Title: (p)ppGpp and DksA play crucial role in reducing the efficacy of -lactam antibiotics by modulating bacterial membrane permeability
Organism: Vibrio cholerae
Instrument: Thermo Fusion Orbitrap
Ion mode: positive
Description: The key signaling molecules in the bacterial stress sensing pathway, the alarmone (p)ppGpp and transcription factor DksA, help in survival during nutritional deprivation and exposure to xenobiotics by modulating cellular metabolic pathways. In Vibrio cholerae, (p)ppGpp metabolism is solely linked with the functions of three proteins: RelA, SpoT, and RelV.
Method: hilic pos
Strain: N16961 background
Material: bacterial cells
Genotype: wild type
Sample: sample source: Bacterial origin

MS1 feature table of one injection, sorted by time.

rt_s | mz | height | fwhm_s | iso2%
250 | 246.7840 | 4.9e4 | 103 | -
250 | 188.8252 | 3.2e4 | 105 | -
250 | 347.7357 | 2.1e4 | 69 | -
250 | 864.5282 | 1.3e4 | 50 | -
250 | 610.1843 | 1.3e4 | 161 | -
250 | 863.5670 | 1.1e4 | 55 | -
250 | 270.8286 | 7.8e3 | 28 | -
250 | 448.2543 | 7.8e3 | 98 | -
250 | 179.0638 | 7.1e3 | 82 | -
250 | 850.5513 | 6.9e3 | 21 | -
250 | 240.8663 | 6.8e3 | 46 | -
250 | 890.4128 | 6.3e3 | 28 | -
252 | 353.2224 | 3.0e4 | 189 | -
252 | 276.2534 | 1.1e4 | 193 | -
252 | 134.0635 | 1.1e4 | 216 | -
252 | 862.5312 | 1.0e4 | 48 | -
252 | 905.4259 | 8.6e3 | 41 | -
252 | 587.5049 | 7.7e3 | 53 | -
252 | 553.5597 | 6.5e3 | 25 | -
253 | 264.7554 | 4.7e4 | 105 | -
253 | 843.5988 | 1.6e4 | 50 | -
253 | 495.6009 | 1.5e4 | 66 | -
253 | 251.2046 | 1.4e4 | 274 | -
253 | 511.5750 | 1.4e4 | 62 | -
253 | 188.0684 | 1.3e4 | 7 | -
253 | 172.0944 | 1.1e4 | 7 | -
253 | 242.0772 | 1.1e4 | 16 | -
253 | 878.5051 | 1.1e4 | 44 | -
253 | 359.1562 | 1.0e4 | 14 | -
253 | 148.0969 | 1.0e4 | 7 | -
253 | 780.8106 | 8.3e3 | 34 | -
253 | 479.6271 | 7.9e3 | 44 | -
253 | 314.7989 | 6.5e3 | 35 | -
253 | 306.2640 | 6.5e3 | 34 | -
255 | 112.0507 | 8.7e4 | 23 | -
255 | 282.0487 | 4.1e4 | 20 | -
255 | 170.8544 | 1.7e4 | 103 | -
255 | 611.1850 | 6.6e3 | 73 | -
257 | 322.2952 | 2.8e4 | 364 | -
257 | 116.0166 | 1.5e4 | 204 | -
257 | 824.6666 | 1.3e4 | 50 | -
257 | 868.5226 | 9.3e3 | 50 | -
257 | 306.7399 | 8.2e3 | 36 | -
257 | 910.3816 | 7.7e3 | 46 | -
257 | 156.9840 | 7.7e3 | 64 | -
257 | 405.6944 | 7.3e3 | 32 | -
257 | 194.8549 | 7.2e3 | 11 | -
257 | 266.0748 | 6.5e3 | 11 | -
257 | 145.1336 | 6.2e3 | 18 | -
257 | 855.5788 | 6.2e3 | 27 | -
259 | 94.0653 | 5.4e4 | 350 | -
259 | 223.9722 | 3.9e4 | 9 | -
259 | 248.9563 | 3.1e4 | 16 | -
259 | 297.9048 | 2.6e4 | 9 | -
259 | 281.9309 | 1.9e4 | 7 | -
259 | 207.9983 | 1.4e4 | 7 | -
259 | 354.2851 | 1.3e4 | 214 | -
259 | 299.9024 | 1.3e4 | 7 | -
259 | 373.8347 | 1.3e4 | 7 | -
259 | 371.8373 | 1.2e4 | 7 | -
259 | 309.2273 | 1.2e4 | 197 | -
259 | 144.1383 | 7.1e3 | 67 | -
259 | 205.0860 | 5.9e3 | 36 | -
259 | 805.7344 | 5.9e3 | 32 | -
261 | 81.0530 | 3.2e4 | 350 | -
261 | 202.1438 | 3.0e4 | 23 | -
261 | 322.8889 | 9.3e3 | 12 | -
261 | 188.1281 | 8.5e3 | 36 | -
261 | 198.1852 | 6.3e3 | 11 | -
261 | 101.0962 | 6.2e3 | 39 | -
261 | 827.6247 | 6.1e3 | 27 | -
261 | 427.3784 | 5.9e3 | 55 | -
262 | 332.3312 | 7.2e4 | 7 | -
262 | 819.7111 | 2.0e4 | 46 | -
262 | 838.6433 | 1.9e4 | 51 | -
262 | 775.8550 | 1.8e4 | 25 | -
262 | 286.9121 | 1.8e4 | 16 | -
262 | 815.7169 | 1.6e4 | 50 | -
262 | 859.5725 | 1.6e4 | 59 | -
262 | 794.7874 | 1.4e4 | 44 | -
262 | 360.8447 | 1.3e4 | 14 | -
262 | 170.0964 | 1.3e4 | 188 | -
262 | 821.7082 | 1.1e4 | 60 | -
262 | 232.9823 | 1.1e4 | 14 | -
262 | 803.7372 | 1.1e4 | 51 | -
262 | 263.1390 | 1.0e4 | 11 | -
262 | 800.7789 | 9.7e3 | 46 | -
262 | 799.7430 | 9.7e3 | 48 | -
262 | 270.9382 | 9.3e3 | 12 | -
262 | 434.7774 | 8.9e3 | 16 | -
262 | 222.7961 | 8.4e3 | 34 | -
262 | 826.6636 | 8.0e3 | 53 | -
262 | 104.0707 | 7.5e3 | 60 | -
262 | 223.0826 | 7.0e3 | 64 | -
262 | 844.6348 | 6.6e3 | 28 | -
262 | 418.8035 | 6.5e3 | 9 | -
262 | 823.7055 | 6.4e3 | 25 | -
262 | 782.8078 | 6.3e3 | 37 | -
264 | 817.7140 | 1.8e4 | 50 | -
264 | 798.7818 | 1.7e4 | 59 | -
